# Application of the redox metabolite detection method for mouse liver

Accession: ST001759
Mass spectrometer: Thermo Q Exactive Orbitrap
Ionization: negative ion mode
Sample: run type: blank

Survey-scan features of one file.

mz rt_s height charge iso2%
130.087 610 1.7e4 - -
123.056 610 1.7e4 - -
221.118 610 1.4e4 - -
298.157 610 1.3e4 - -
300.904 610 1.2e4 - -
191.108 610 1.2e4 - -
257.240 610 1.2e4 - -
112.040 612 2.3e4 - -
358.881 612 1.9e4 - -
172.917 612 1.8e4 - -
160.062 612 1.5e4 - -
207.012 612 1.5e4 - -
344.877 612 1.3e4 - -
304.861 612 1.2e4 - -
151.051 612 1.2e4 - -
438.866 612 1.2e4 - -
259.921 615 1.8e4 - -
420.856 615 1.7e4 - -
238.949 615 1.5e4 - -
398.874 615 1.4e4 - -
267.144 615 1.1e4 - -
247.931 615 1.1e4 - -
123.009 617 2.2e4 - -
235.134 617 1.6e4 - -
336.870 617 1.6e4 - -
103.004 617 1.4e4 - -
312.011 617 1.3e4 - -
107.934 617 1.1e4 - -
464.992 617 1.1e4 - -
143.035 619 2.0e4 - -
197.958 619 1.8e4 - -
137.987 619 1.7e4 - -
269.212 619 1.7e4 - -
223.077 619 1.5e4 - -
126.093 619 1.4e4 - -
108.046 619 1.3e4 - -
319.900 619 1.2e4 - -
315.058 619 1.1e4 - -
251.165 621 1.8e4 - -
227.129 621 1.7e4 - -
86.025 621 1.7e4 - -
414.847 621 1.5e4 - -
167.108 621 1.5e4 - -
166.044 621 1.4e4 - -
166.051 621 1.2e4 - -
119.050 623 2.0e4 - -
156.952 623 1.5e4 - -
170.082 623 1.4e4 - -
221.118 626 2.0e4 - -
313.165 626 1.3e4 - -
250.152 626 1.2e4 - -
242.176 626 1.1e4 - -
77.970 628 1.9e4 - -
192.103 628 1.9e4 - -
186.115 628 1.7e4 - -
179.056 628 1.6e4 - -
291.160 628 1.5e4 - -
322.872 628 1.4e4 - -
331.000 628 1.4e4 - -
172.954 628 1.3e4 - -
212.075 630 1.6e4 - -
172.106 630 1.5e4 - -
197.155 630 1.5e4 - -
126.020 630 1.4e4 - -
164.939 630 1.3e4 - -
163.077 632 2.1e4 - -
112.999 632 2.0e4 - -
308.882 632 1.6e4 - -
183.968 634 1.8e4 - -
450.817 634 1.8e4 - -
116.072 634 1.7e4 - -
201.077 634 1.5e4 - -
166.066 634 1.5e4 - -
438.866 634 1.3e4 - -
270.252 634 1.2e4 - -
238.128 634 1.2e4 - -
168.949 636 2.1e4 - -
358.881 636 2.0e4 - -
143.035 636 1.9e4 - -
80.012 636 1.8e4 - -
278.881 636 1.8e4 - -
236.174 636 1.8e4 - -
280.207 636 1.6e4 - -
238.949 636 1.2e4 - -
139.040 636 1.2e4 - -
123.056 639 2.1e4 - -
139.077 639 2.0e4 - -
142.963 639 1.7e4 - -
130.096 639 1.6e4 - -
154.960 639 1.5e4 - -
348.883 639 1.5e4 - -
178.934 639 1.4e4 - -
337.206 639 1.2e4 - -
239.129 639 1.2e4 - -
190.919 641 2.0e4 - -
233.191 641 1.5e4 - -
123.020 641 1.3e4 - -
164.955 641 1.3e4 - -
126.056 641 1.3e4 - -
83.014 641 1.2e4 - -
300.904 641 1.1e4 - -
125.024 643 1.9e4 - -
322.872 643 1.5e4 - -
206.937 643 1.4e4 - -
211.134 645 2.2e4 - -
116.035 645 1.8e4 - -
250.152 645 1.7e4 - -
108.022 645 1.6e4 - -
251.165 645 1.5e4 - -
414.846 645 1.3e4 - -
221.155 645 1.3e4 - -
225.150 645 1.2e4 - -
224.948 647 1.9e4 - -
94.030 647 1.7e4 - -
234.922 647 1.5e4 - -
119.050 647 1.5e4 - -
337.206 647 1.2e4 - -
179.056 650 2.0e4 - -
166.066 650 2.0e4 - -
322.872 650 1.8e4 - -
207.012 650 1.7e4 - -
240.059 650 1.7e4 - -
123.045 650 1.6e4 - -
224.028 650 1.6e4 - -
163.040 650 1.6e4 - -
116.072 650 1.4e4 - -
418.867 650 1.4e4 - -
313.079 650 1.2e4 - -
154.015 652 2.3e4 - -
172.917 652 2.1e4 - -
103.999 652 2.0e4 - -
207.139 652 1.7e4 - -
291.895 652 1.7e4 - -
247.931 652 1.7e4 - -
372.860 652 1.2e4 - -
431.031 652 1.2e4 - -
165.997 654 2.1e4 - -
249.171 654 2.1e4 - -
187.061 654 1.9e4 - -
223.077 654 1.5e4 - -
166.051 654 1.4e4 - -
197.155 654 1.2e4 - -
170.997 656 1.8e4 - -
130.051 656 1.6e4 - -
315.058 656 1.6e4 - -
211.145 656 1.5e4 - -
300.895 656 1.4e4 - -
260.880 656 1.4e4 - -
298.157 656 1.4e4 - -
126.056 656 1.2e4 - -
132.984 656 1.1e4 - -
156.952 658 2.2e4 - -
212.075 658 1.8e4 - -
164.940 658 1.6e4 - -
108.046 658 1.5e4 - -
221.155 658 1.2e4 - -
142.051 658 1.2e4 - -
181.959 661 1.7e4 - -
292.192 663 1.8e4 - -
297.917 663 1.3e4 - -
174.962 663 1.2e4 - -
257.240 663 1.2e4 - -
283.256 663 1.1e4 - -
109.041 665 2.2e4 - -
183.968 665 2.0e4 - -
264.900 665 1.7e4 - -
269.212 665 1.4e4 - -
213.150 665 1.4e4 - -
80.012 665 1.4e4 - -
466.989 665 1.2e4 - -
280.207 665 1.2e4 - -
242.176 665 1.2e4 - -
124.004 665 1.1e4 - -
233.191 667 1.7e4 - -
107.934 667 1.6e4 - -
166.015 667 1.3e4 - -
388.834 667 1.2e4 - -
123.009 669 1.6e4 - -
170.997 669 1.6e4 - -
311.892 669 1.5e4 - -
178.934 669 1.3e4 - -
163.113 671 2.1e4 - -
130.087 671 2.1e4 - -
234.922 671 1.6e4 - -
291.160 671 1.4e4 - -
321.211 671 1.4e4 - -
327.181 671 1.4e4 - -
431.031 671 1.3e4 - -
277.932 671 1.3e4 - -
294.912 671 1.2e4 - -
94.038 671 1.2e4 - -
134.961 674 2.0e4 - -
166.044 674 1.7e4 - -
97.030 674 1.7e4 - -
140.036 674 1.6e4 - -
500.815 674 1.5e4 - -
145.087 674 1.4e4 - -
113.036 674 1.3e4 - -
76.991 674 1.1e4 - -
291.895 676 2.2e4 - -
